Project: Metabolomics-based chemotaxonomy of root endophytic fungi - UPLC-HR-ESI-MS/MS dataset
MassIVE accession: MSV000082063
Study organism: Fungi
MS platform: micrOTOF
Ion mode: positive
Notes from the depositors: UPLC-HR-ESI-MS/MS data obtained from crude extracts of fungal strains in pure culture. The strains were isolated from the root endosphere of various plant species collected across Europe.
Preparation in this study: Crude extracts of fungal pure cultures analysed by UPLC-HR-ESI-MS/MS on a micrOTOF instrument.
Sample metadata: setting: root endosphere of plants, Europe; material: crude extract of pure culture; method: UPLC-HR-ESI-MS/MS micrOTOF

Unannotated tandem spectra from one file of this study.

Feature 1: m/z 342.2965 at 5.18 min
MAJOR, above 30% of base peak: 95.0812, 95.0874, 95.0936, 105.0653, 107.0865, 121.1018, 133.0984, 135.1136, 137.0918, 148.1246, 159.1357, 165.1602, 224.1898, 236.2436, 259.0647, 260.0265, 288.2613, 289.2650, 306.2828, 307.2839, 308.2867

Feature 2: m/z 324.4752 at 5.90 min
MAJOR, above 30% of base peak: 95.0812, 95.0874, 308.2867
MODERATE, 10-30%: 95.0750, 95.0936, 95.9004, 107.0799, 108.0416, 115.9578, 116.9791, 145.1026, 161.1207, 192.9451, 198.0955, 224.2469, 268.2630, 268.7417, 280.2736, 284.1570, 289.2650, 309.2911, 311.3048

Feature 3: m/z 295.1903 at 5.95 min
MAJOR, above 30% of base peak: 95.0812, 95.0874, 95.0936, 109.1004, 115.0364, 125.0543, 167.0674, 168.0786, 295.1926
MODERATE, 10-30%: 95.0750, 95.0998, 105.0654, 107.0865, 119.0835, 130.0751, 130.9530, 153.0578, 167.0920, 169.0846, 181.1000, 195.1035, 209.1232
